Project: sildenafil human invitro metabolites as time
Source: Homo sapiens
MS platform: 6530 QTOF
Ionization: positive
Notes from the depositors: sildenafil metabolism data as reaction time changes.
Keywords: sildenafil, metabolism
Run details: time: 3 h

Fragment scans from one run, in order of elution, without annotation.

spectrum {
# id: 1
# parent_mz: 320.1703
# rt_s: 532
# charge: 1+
m/z	Relative
184.9052	100
125.0570	91
202.9088	68
182.8939	61
202.9355	55
196.8678	53
121.1051	46
100.0485	44
246.8671	32
133.9212	31
198.9332	25
216.9147	24
101.0417	20
206.0806	20
156.8826	16
214.8552	14
256.8275	13
155.0448	13
251.8035	12
150.9050	12
118.9182	11
306.7061	9
}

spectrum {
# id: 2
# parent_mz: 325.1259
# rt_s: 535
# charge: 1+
m/z	Relative
202.9097	100
134.0568	26
116.0467	17
248.9429	15
119.0045	14
184.8978	12
139.0186	11
134.9546	11
106.0579	11
162.0527	9
147.0434	6
180.0957	6
232.0957	6
227.8620	6
220.9248	5
103.0365	5
}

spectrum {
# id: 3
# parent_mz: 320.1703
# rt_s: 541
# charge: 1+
m/z	Relative
202.9075	100
182.9102	46
125.0595	41
100.0463	36
113.0558	36
212.8671	29
120.9516	27
120.0832	26
220.9186	21
215.1344	19
159.8998	18
185.8750	12
198.9167	11
101.0459	10
184.8946	7
140.9174	5
}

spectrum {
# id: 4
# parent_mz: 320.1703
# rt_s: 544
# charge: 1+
m/z	Relative
100.0448	100
126.0601	53
202.9081	48
101.0447	33
131.9702	23
142.9468	21
130.8974	20
203.8395	20
125.0586	16
182.9094	14
137.0955	12
150.8361	11
256.8214	8
116.8961	7
184.8924	6
212.9213	6
130.9416	6
214.8575	5
220.9259	5
218.9451	5
186.8795	5
241.1160	5
}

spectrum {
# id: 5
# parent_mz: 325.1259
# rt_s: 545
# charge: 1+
m/z	Relative
202.9044	100
165.9056	51
176.8848	49
184.8954	32
145.0969	27
130.8999	22
262.8386	22
128.8620	22
231.8692	21
124.9322	18
171.8654	18
149.9002	18
282.8430	17
148.9251	10
112.8966	10
120.8749	10
118.9237	9
187.8642	9
186.9166	8
162.0471	8
120.8966	7
176.9230	7
}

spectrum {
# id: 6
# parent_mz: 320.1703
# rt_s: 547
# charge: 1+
m/z	Relative
202.9095	100
100.0454	89
134.8895	45
136.9128	25
184.9001	22
125.0209	21
168.9024	20
150.8336	19
112.0371	19
216.8491	16
137.0540	16
220.9241	14
184.9366	7
182.9032	7
203.0728	6
118.9168	6
204.9048	5
164.8858	5
246.1074	5
150.8849	4
169.0766	4
221.8331	4
}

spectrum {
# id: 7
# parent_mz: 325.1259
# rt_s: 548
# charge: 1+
m/z	Relative
202.9063	100
220.9125	88
105.0729	53
100.0403	46
262.8741	46
204.9008	31
147.0521	24
168.8942	18
209.8546	13
221.0570	13
176.8992	12
134.0658	12
119.0439	11
213.8836	11
170.8670	9
145.0204	8
177.1262	8
134.1223	7
125.9791	7
112.8762	6
171.9621	6
219.8745	5
}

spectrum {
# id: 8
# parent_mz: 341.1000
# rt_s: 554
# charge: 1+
m/z	Relative
202.9075	100
128.8663	54
205.8862	44
200.9268	31
328.1187	29
170.8777	19
300.9995	19
134.9845	18
162.9138	11
196.8895	8
220.9135	8
112.1139	6
187.9316	6
205.9515	5
267.7853	5
191.0279	4
122.9456	4
}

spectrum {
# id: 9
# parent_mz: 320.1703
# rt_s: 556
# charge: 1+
m/z	Relative
202.9099	100
100.0498	80
101.0521	55
186.9184	53
136.0712	51
125.0559	46
246.8931	39
171.0610	37
118.9136	34
156.9543	34
172.8664	33
100.9316	28
113.9048	26
101.9968	22
127.0266	20
220.9144	16
122.9089	13
146.0638	13
100.0998	13
125.0877	12
214.8775	12
211.0814	11
}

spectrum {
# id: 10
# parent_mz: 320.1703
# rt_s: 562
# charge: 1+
m/z	Relative
202.9073	100
125.0547	62
220.9155	42
100.0489	39
130.9888	35
244.8710	35
200.2100	30
186.9108	29
114.8647	21
154.9089	20
160.9048	17
223.8245	17
184.9005	16
256.8327	15
101.0472	13
244.9293	11
158.0092	11
204.9023	10
277.2597	7
179.8974	6
203.0076	6
114.9798	6
}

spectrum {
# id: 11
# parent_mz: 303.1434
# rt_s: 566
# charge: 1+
m/z	Relative
149.0988	100
188.1372	97
172.9520	96
136.9317	94
182.9017	72
142.9338	68
183.0414	67
150.9211	55
118.9256	36
111.9976	31
125.0957	27
150.9526	26
100.9494	26
140.9581	21
203.1701	11
234.7540	11
185.7907	10
114.9219	9
231.7816	9
263.9111	9
114.8998	9
145.0324	9
}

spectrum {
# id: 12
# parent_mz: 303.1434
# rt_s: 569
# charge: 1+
m/z	Relative
108.0788	100
151.0145	84
140.9046	72
136.9250	52
113.9904	47
140.9536	39
188.9116	27
197.8674	22
128.9459	19
216.0567	17
136.9534	14
141.1035	14
141.0104	10
236.9891	10
120.9981	10
292.9606	9
240.8790	9
141.9739	9
227.1422	9
193.1380	8
260.1305	8
}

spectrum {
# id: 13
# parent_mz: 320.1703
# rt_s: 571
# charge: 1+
m/z	Relative
184.9055	100
202.9126	69
100.0434	56
175.1209	53
101.0459	38
159.8961	36
200.9149	33
145.0770	29
175.1581	20
281.7914	19
154.9710	17
220.9108	17
192.0867	16
220.1876	13
125.0574	10
203.1997	9
175.1954	9
278.8268	9
190.8998	8
190.8690	8
227.2715	7
278.8825	7
}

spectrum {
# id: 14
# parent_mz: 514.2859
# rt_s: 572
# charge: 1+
m/z	Relative
100.0446	100
275.0865	38
109.0603	36
360.1473	31
136.0731	30
303.7490	26
305.7949	24
334.8081	19
366.9870	13
101.9466	12
159.0795	11
271.8279	9
133.0822	9
209.0349	8
367.0359	8
101.8999	7
293.2408	6
324.2753	5
413.9528	5
346.7526	5
270.8095	5
428.9300	5
}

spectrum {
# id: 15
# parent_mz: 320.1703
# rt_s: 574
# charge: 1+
m/z	Relative
100.0472	100
202.9109	57
136.9273	34
183.9019	33
159.8894	26
220.9149	17
262.8891	16
142.9487	15
175.1161	12
125.0563	11
125.0244	11
100.0887	10
184.9227	10
152.9098	10
100.8508	8
103.8515	8
128.9196	7
109.0255	6
113.9684	5
184.9608	5
140.9111	5
220.2478	4
}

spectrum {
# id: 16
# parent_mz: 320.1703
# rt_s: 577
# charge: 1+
m/z	Relative
202.9070	100
100.0477	64
182.9120	35
141.0617	15
182.1168	15
157.9476	14
214.8582	13
130.0087	13
184.8974	12
235.8485	12
162.9059	11
136.9245	11
112.9908	10
220.9052	9
159.9056	9
142.9502	9
100.1271	8
140.9440	8
198.8844	6
162.9912	5
288.1412	4
}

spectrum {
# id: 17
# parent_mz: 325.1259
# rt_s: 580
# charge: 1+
m/z	Relative
243.8739	100
202.9077	73
143.0046	63
220.9091	62
160.9087	46
184.8904	46
223.8785	25
150.0807	21
159.8939	19
174.9829	16
177.0810	12
262.8771	11
197.1143	11
186.9130	9
176.8855	9
135.0021	8
244.0603	7
177.1239	6
163.9026	6
243.9556	6
167.9854	5
163.9465	5
}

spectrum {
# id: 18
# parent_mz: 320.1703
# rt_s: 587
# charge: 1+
m/z	Relative
100.0427	100
202.9087	95
172.9106	44
184.8975	41
158.8669	39
134.8917	27
220.9084	24
157.0864	22
149.0162	17
152.9115	15
159.8942	14
140.9160	13
200.8807	12
162.8312	11
134.9398	9
258.8763	9
126.0851	8
203.1264	8
214.8660	7
204.2197	7
105.0248	6
143.9607	6
}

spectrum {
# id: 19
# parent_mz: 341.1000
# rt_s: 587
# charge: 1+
m/z	Relative
202.9048	100
106.9587	46
222.8906	44
220.8764	34
226.8579	34
187.1364	33
111.0089	32
152.9012	31
178.9026	26
262.8693	25
109.1033	25
204.8972	23
131.0931	17
116.9746	15
242.8726	14
161.0448	14
185.8704	12
321.6946	11
231.8598	11
234.8286	10
253.8353	8
202.9781	7
}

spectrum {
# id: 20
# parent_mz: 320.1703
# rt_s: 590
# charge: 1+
m/z	Relative
202.9132	100
100.0478	95
186.9077	46
159.9055	37
200.9100	31
182.9022	22
106.9467	20
256.8252	15
279.0190	13
186.9446	13
230.8785	9
280.2737	9
102.9484	7
140.9526	6
187.0174	6
188.0409	6
208.2521	6
118.9221	5
183.7894	5
200.9565	4
}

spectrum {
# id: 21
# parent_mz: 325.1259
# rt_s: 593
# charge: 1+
m/z	Relative
137.9607	100
202.9068	99
222.9281	35
220.9344	32
282.8892	29
158.8969	23
195.0912	19
160.9138	19
204.9187	15
300.8687	11
114.0969	10
138.0992	8
138.0300	7
283.1079	6
127.8766	5
254.1506	5
139.1135	5
}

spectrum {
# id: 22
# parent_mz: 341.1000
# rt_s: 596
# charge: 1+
m/z	Relative
160.9793	100
202.9081	58
140.9045	28
168.8885	21
112.0458	13
161.1270	13
122.9528	13
152.8998	11
293.8235	8
161.1548	8
116.9227	8
202.9710	6
220.9152	5
180.9121	5
240.8394	5
214.8561	5
161.9075	5
}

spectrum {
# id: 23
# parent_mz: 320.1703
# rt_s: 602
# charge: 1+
m/z	Relative
202.9075	100
246.8739	47
180.8951	42
100.0448	41
144.9092	28
256.8455	25
184.8947	21
168.8669	18
221.9249	14
130.8704	14
212.8653	13
100.9721	11
182.9346	11
276.1407	9
112.1127	8
172.9650	6
141.8853	6
145.0533	5
100.9147	5
296.1419	5
311.2246	5
185.0774	5
}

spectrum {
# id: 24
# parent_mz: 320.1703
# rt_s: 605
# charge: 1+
m/z	Relative
202.9100	100
160.9029	66
127.0074	57
107.0449	31
117.0738	29
110.0510	29
214.8505	24
220.9089	23
161.0457	17
180.9563	17
224.8778	17
140.9464	15
173.1209	15
161.9216	12
153.9112	12
140.9651	10
117.1030	9
223.9011	8
130.0700	8
169.8376	8
232.8589	7
291.0146	6
}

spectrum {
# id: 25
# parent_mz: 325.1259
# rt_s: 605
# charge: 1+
m/z	Relative
202.9022	100
220.9137	61
130.9863	46
119.9525	26
109.0626	21
109.0826	14
169.0950	14
215.8630	11
191.0955	10
219.0759	10
285.0701	9
220.8737	8
262.8829	7
291.1899	7
112.9443	7
105.0645	6
136.0457	6
112.1142	6
214.8380	5
127.0996	4
}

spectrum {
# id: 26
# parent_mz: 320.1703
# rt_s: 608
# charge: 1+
m/z	Relative
202.9092	100
100.0463	56
100.9535	23
189.0621	17
240.8541	16
197.8616	15
113.0600	14
138.8647	13
184.0680	13
134.8866	11
174.9718	8
140.9528	7
142.9413	7
152.9048	6
184.8915	4
}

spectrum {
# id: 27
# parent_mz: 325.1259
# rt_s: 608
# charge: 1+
m/z	Relative
121.0270	100
202.9107	58
123.8888	46
246.8616	43
144.8787	32
140.9119	32
215.8536	18
271.1689	15
206.9007	14
281.0323	13
186.9123	12
296.2999	11
244.8816	11
284.0719	11
254.7528	11
281.0783	10
105.0337	9
204.9188	9
236.1726	8
177.8294	8
253.2245	8
296.8569	7
}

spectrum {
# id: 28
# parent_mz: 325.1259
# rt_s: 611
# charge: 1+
m/z	Relative
220.9202	100
144.0918	49
100.9911	34
178.0693	26
264.8905	21
202.9084	21
145.9420	19
253.1031	19
209.8764	17
204.9008	16
160.9528	13
214.8652	12
220.1395	7
284.3036	7
299.6717	5
270.7153	5
271.2053	5
108.8525	4
306.8670	4
145.1013	4
}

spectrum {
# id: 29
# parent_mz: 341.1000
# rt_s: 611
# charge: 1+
m/z	Relative
232.8697	100
222.9143	74
272.8482	58
196.0843	42
202.9106	38
272.8823	34
136.9268	32
220.9186	32
204.9042	24
118.9246	22
121.0098	20
244.8871	19
223.8112	16
216.9056	15
112.9118	14
262.8726	13
221.1174	12
112.9609	11
206.8745	6
260.1487	6
136.9658	6
154.2039	6
}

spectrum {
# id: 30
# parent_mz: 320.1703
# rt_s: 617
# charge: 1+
m/z	Relative
202.9112	100
100.0418	30
220.9126	18
125.0573	17
134.8953	16
242.8998	15
128.9400	11
262.8865	9
159.8956	8
117.0607	7
155.0941	6
224.8707	6
202.0728	5
100.0061	5
156.0938	5
184.8983	4
}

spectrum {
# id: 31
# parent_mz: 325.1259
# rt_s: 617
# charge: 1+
m/z	Relative
202.9135	100
232.8674	45
140.9568	30
253.0930	29
118.9171	25
175.0324	25
178.9230	23
227.8638	22
170.2192	19
287.0379	15
203.2259	13
184.8955	12
264.8896	12
302.3582	8
162.9677	7
217.8670	7
220.9244	7
271.7542	6
307.2583	5
213.1797	5
287.1098	5
}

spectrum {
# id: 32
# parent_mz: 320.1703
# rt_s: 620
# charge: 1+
m/z	Relative
100.0465	100
101.0510	56
256.8230	48
202.9048	37
184.9059	36
125.0584	28
216.8448	16
188.9008	15
190.9209	12
102.8769	11
186.9127	11
100.9396	10
144.9180	6
220.9289	6
220.9599	5
183.9011	5
152.8989	5
248.9786	4
139.8470	4
}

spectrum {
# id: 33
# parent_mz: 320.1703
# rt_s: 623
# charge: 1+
m/z	Relative
100.0484	100
125.0565	81
202.9032	69
144.9376	27
226.8737	19
142.9617	16
117.9229	16
119.0845	13
184.8931	10
158.9995	10
195.0659	8
196.0437	8
159.8883	7
136.9391	6
184.1156	6
144.9743	6
107.0720	6
101.0464	5
125.1016	5
152.8991	4
}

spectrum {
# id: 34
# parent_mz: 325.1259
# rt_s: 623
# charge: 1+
m/z	Relative
202.9077	100
249.8780	45
232.8607	38
194.9701	37
119.9268	36
220.9075	33
199.1068	31
187.8720	28
192.8907	28
121.1034	26
220.8724	22
128.0643	21
285.1633	19
184.9124	17
319.0545	16
264.8914	14
218.9491	11
232.9883	8
140.9125	7
322.2887	7
259.2077	6
249.9303	6
}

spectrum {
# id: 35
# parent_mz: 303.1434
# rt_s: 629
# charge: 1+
m/z	Relative
135.0740	100
138.9310	72
152.9025	42
162.9012	32
127.9942	31
116.9597	30
201.0877	27
130.9810	24
156.9467	22
188.9105	19
100.0425	19
176.0229	18
141.9083	18
188.9739	14
152.9936	12
214.8578	12
170.9428	11
110.9520	9
278.8953	7
198.8872	6
139.0324	6
183.9967	6
}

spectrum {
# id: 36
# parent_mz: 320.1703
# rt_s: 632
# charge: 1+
m/z	Relative
100.0441	100
240.8790	28
202.9108	27
181.0607	26
101.0436	24
126.9770	22
162.9051	22
220.9139	21
109.1025	20
293.1551	19
256.8323	18
215.8594	16
159.9060	16
184.8986	15
100.9265	15
125.0497	14
109.0248	14
133.9678	12
100.0117	12
204.9094	9
152.9039	8
167.0439	8
}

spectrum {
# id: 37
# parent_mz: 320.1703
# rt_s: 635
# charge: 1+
m/z	Relative
100.0461	100
202.9061	58
180.9582	19
101.0704	19
136.9319	18
125.0552	15
232.8485	14
194.8780	13
182.9082	13
156.8910	13
231.8715	12
168.9023	11
110.0623	10
147.0690	9
244.8922	9
118.9221	9
170.8950	8
103.9648	8
167.9126	6
180.9920	6
251.0249	4
}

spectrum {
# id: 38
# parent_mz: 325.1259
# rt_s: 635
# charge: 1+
m/z	Relative
202.9116	100
174.9016	34
190.8475	25
112.8784	23
187.1460	22
156.8835	20
214.8387	19
132.8870	17
112.0527	17
186.9150	16
126.8540	13
220.9217	13
225.8885	12
219.1307	10
282.8973	9
206.8190	8
142.9600	6
202.9658	5
176.9219	5
204.9198	4
}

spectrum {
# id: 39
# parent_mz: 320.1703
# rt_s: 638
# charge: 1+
m/z	Relative
100.0453	100
120.9921	56
135.0435	42
214.8577	39
109.0120	38
202.9055	33
220.9215	30
186.9149	26
154.0861	25
144.9221	24
184.8856	22
129.1024	20
176.9485	17
128.9460	10
126.1132	8
130.8808	7
161.0537	6
118.0191	6
244.8773	6
134.8956	5
100.9843	5
141.8853	5
}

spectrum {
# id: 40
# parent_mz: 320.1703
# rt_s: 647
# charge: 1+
m/z	Relative
100.0482	100
125.0559	67
152.9001	61
200.9178	54
160.0746	33
244.8619	30
231.8517	30
202.9079	29
145.0231	28
142.9236	26
181.0645	25
184.9015	23
136.9316	20
159.8981	18
140.9085	17
220.9097	17
203.9638	16
182.9096	16
158.9681	15
120.0788	15
144.9167	14
155.8699	14
}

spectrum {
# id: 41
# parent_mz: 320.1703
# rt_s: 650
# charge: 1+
m/z	Relative
100.0474	100
202.9088	99
240.8589	44
200.9221	32
253.0966	27
144.9136	26
140.9174	23
172.0828	23
274.8431	21
122.9527	19
153.0504	16
128.8638	13
213.8532	13
129.9699	12
143.0377	12
140.9547	12
171.0639	11
128.9118	11
258.8656	11
128.0567	9
161.9000	9
256.8178	8
}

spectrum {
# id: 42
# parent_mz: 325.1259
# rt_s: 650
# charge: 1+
m/z	Relative
202.9040	100
117.0612	24
129.0965	20
203.9126	17
184.8981	17
220.9211	15
176.9128	14
168.9077	11
144.8897	11
182.9916	11
238.0479	10
112.1179	9
203.9556	7
160.9221	6
138.8806	4
222.9257	4
}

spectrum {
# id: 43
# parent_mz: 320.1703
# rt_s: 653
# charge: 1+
m/z	Relative
202.9081	100
100.0434	99
186.9087	44
122.9120	43
159.8933	40
220.8898	28
307.1140	26
188.9205	25
118.9156	24
136.9325	23
170.9524	19
144.9367	16
156.8938	13
184.8928	12
256.8229	11
222.8716	10
120.9473	10
307.1894	10
184.9500	9
120.0838	9
142.9487	8
165.9206	8
}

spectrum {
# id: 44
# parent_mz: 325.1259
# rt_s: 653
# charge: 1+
m/z	Relative
220.9241	100
202.9085	59
114.9858	33
185.9044	32
232.8861	26
194.0778	20
178.9467	19
134.8934	13
119.0985	11
170.0061	10
100.9294	9
194.8743	8
195.0501	8
301.8312	8
203.2101	8
262.8891	8
146.9330	7
221.1176	7
252.7602	7
158.9064	6
148.8779	6
249.1600	6
}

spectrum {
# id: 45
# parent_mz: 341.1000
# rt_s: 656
m/z	Relative
220.9198	100
202.9088	81
225.0427	68
264.8848	44
184.8905	33
130.9939	30
111.0506	30
140.9446	25
262.8635	25
113.1150	24
237.8461	24
176.8832	22
200.9072	21
208.8790	18
214.1053	14
242.1281	13
202.9466	13
214.8602	11
267.7034	10
177.0459	8
248.9341	8
159.9364	6
}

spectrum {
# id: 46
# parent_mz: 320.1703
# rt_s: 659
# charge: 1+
m/z	Relative
100.0500	100
202.9052	27
200.9211	20
136.9247	17
101.0585	16
155.9023	15
160.9520	15
125.0583	14
126.0616	13
149.0995	13
101.0968	12
175.1098	12
184.8990	10
147.0136	10
308.2306	9
118.9193	9
156.8813	9
220.9194	7
179.9896	6
125.0883	6
180.0307	6
113.8713	5
}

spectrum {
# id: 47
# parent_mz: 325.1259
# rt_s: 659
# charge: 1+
m/z	Relative
202.9065	100
128.8712	49
161.8941	40
220.9151	36
158.9154	27
244.8832	23
179.0567	22
140.9504	13
160.9025	13
200.9234	12
100.0557	11
194.8607	11
222.9122	11
278.0201	9
144.8924	9
178.9101	9
227.8599	9
104.9248	8
288.3331	7
252.1897	5
}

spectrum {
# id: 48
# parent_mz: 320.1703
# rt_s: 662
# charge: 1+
m/z	Relative
100.0480	100
202.9082	73
220.9166	48
122.9446	39
172.8621	34
130.0283	22
260.8566	21
226.0791	18
122.0254	17
144.9152	16
184.8929	15
136.9277	14
102.0513	14
118.0611	11
125.0221	8
176.9573	7
100.9223	5
186.9433	4
}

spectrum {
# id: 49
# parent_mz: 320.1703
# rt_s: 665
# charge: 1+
m/z	Relative
100.0477	100
198.9489	59
125.0565	37
200.9324	24
122.9409	21
215.8674	21
182.9053	17
220.9031	14
165.9035	14
190.9541	12
122.9095	12
228.0330	12
160.8862	10
137.0259	9
188.9147	9
152.8994	8
176.9211	8
142.9055	8
100.9917	7
202.9378	7
132.9220	7
142.9350	7
}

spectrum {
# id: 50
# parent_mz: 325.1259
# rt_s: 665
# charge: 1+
m/z	Relative
202.9057	100
178.8699	36
159.9444	32
107.0888	30
172.9408	28
222.9335	22
175.8937	20
153.9151	16
244.8697	16
148.9174	15
204.9406	12
180.9006	11
215.8417	11
220.9144	7
299.0556	7
232.8840	6
303.2477	5
184.8987	5
}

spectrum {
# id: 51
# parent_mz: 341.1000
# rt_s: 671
m/z	Relative
164.8733	100
146.9301	75
162.9020	70
192.8816	62
133.0770	59
140.9160	43
202.9084	42
223.8257	38
228.9234	32
155.0857	30
118.0796	22
165.0568	18
308.0918	14
133.1196	14
167.8639	12
216.0223	12
215.2492	12
118.9043	12
299.1693	11
210.9635	11
}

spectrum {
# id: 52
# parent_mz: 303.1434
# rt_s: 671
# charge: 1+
m/z	Relative
110.9517	100
153.9999	75
101.9772	47
118.0776	46
100.9640	44
290.8497	44
112.9675	43
183.9067	41
157.0271	41
142.9976	38
193.0906	26
148.9001	23
113.1136	23
116.9836	19
132.9928	19
142.9674	16
136.9277	15
197.1012	15
100.9935	12
118.1249	11
193.1241	10
148.0726	10
}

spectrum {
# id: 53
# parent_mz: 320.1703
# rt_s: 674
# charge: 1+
m/z	Relative
100.0477	100
202.9055	48
106.9439	35
184.9046	32
217.0477	23
137.0629	23
220.9114	21
128.9373	18
214.8581	16
159.9023	13
188.9059	12
206.8192	10
256.8310	8
202.9781	8
186.9199	7
219.2208	7
208.8826	6
217.0966	5
116.1117	5
218.9020	5
218.9328	5
206.8654	5
}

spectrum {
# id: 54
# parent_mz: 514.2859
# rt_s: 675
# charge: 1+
m/z	Relative
100.0435	100
419.2249	29
314.8145	27
300.8360	26
256.8770	17
363.1063	17
287.8195	15
388.8247	14
363.1394	12
367.1602	12
137.0632	9
137.0919	8
393.7561	8
346.1893	8
418.9637	8
100.1238	6
145.8332	5
205.0332	5
130.9686	5
}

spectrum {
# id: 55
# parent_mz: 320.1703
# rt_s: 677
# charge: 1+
m/z	Relative
100.0465	100
101.0471	79
202.9077	69
182.9027	55
125.0603	55
175.0884	38
198.8777	25
200.9294	24
138.9860	23
116.9370	20
157.0299	20
154.9305	19
212.8651	17
184.9046	12
122.9525	12
101.0875	12
220.9278	12
125.1020	10
222.1469	9
219.0914	8
100.1304	7
111.8516	6
}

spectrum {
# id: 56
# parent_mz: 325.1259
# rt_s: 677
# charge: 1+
m/z	Relative
220.9153	100
194.9245	71
204.9098	51
140.9189	46
154.9023	40
267.0522	35
267.8703	24
180.8890	23
122.0723	18
133.8712	14
228.8696	14
309.7841	12
221.0504	10
169.1848	10
205.8634	8
202.9033	8
176.8876	7
158.1028	6
265.8864	5
141.0546	5
184.0353	5
195.0042	5
}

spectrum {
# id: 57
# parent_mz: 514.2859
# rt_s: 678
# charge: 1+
m/z	Relative
100.0448	100
290.9272	57
410.7100	56
185.0492	43
173.0827	41
117.0546	28
208.9880	28
320.8106	27
196.9373	25
311.1651	18
294.8020	16
334.7862	15
286.8226	14
287.8614	12
210.1492	11
101.1082	9
440.3210	9
445.4160	7
100.0929	7
391.7056	7
320.9029	6
349.1453	6
}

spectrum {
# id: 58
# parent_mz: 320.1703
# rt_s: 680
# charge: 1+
m/z	Relative
100.0462	100
202.9034	46
160.9527	44
143.0373	43
184.9154	31
112.9042	25
144.9147	21
125.0564	19
159.9002	15
136.9339	14
136.0725	13
125.0777	12
109.1038	11
118.9252	9
152.8938	9
160.9967	7
218.1208	7
215.9158	6
152.9190	6
220.9174	5
205.7647	4
}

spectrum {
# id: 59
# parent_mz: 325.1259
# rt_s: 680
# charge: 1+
m/z	Relative
202.9049	100
213.8822	34
144.9158	31
291.8455	25
140.9096	21
220.9329	19
121.0251	19
215.8600	13
131.0800	12
160.9146	12
124.0926	11
293.9556	10
100.9257	10
172.9371	9
152.9096	7
204.8979	7
162.8808	6
273.3022	6
220.9774	5
204.0618	5
222.0212	5
228.1959	5
}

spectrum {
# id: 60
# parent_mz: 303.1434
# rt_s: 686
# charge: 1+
m/z	Relative
141.0697	100
151.0450	29
138.9751	27
192.0432	24
198.0699	23
198.8908	23
183.0426	21
240.8539	16
140.9147	14
183.9062	13
118.9313	13
109.0437	13
178.8245	10
142.9158	8
145.0216	7
198.1562	7
226.7540	6
204.9543	6
181.0175	5
290.7976	5
166.1480	5
204.0044	5
}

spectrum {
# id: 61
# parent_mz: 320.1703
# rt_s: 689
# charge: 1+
m/z	Relative
100.0479	100
220.9171	41
202.9137	39
144.9185	38
101.0477	34
200.8955	27
158.0305	25
170.9290	19
257.8274	16
109.0356	15
146.9189	13
229.0775	10
198.9395	7
120.9417	7
138.9436	6
244.8922	6
259.8443	6
100.1209	5
107.0494	5
295.0531	5
154.1722	5
310.1803	5
}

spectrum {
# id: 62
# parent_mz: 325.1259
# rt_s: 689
m/z	Relative
202.9156	100
220.9136	43
152.9077	30
192.8524	23
109.8987	16
186.9143	15
166.0791	15
216.0630	14
203.0154	14
161.0689	10
186.9501	9
114.9691	8
164.8848	7
276.7865	7
193.0729	7
196.8833	6
172.1726	6
227.8072	6
109.9243	5
}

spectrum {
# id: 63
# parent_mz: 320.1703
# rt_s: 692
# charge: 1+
m/z	Relative
100.0458	100
202.9032	27
152.9010	10
118.9207	10
151.8993	9
109.0350	7
132.0686	7
180.9451	6
197.8559	5
}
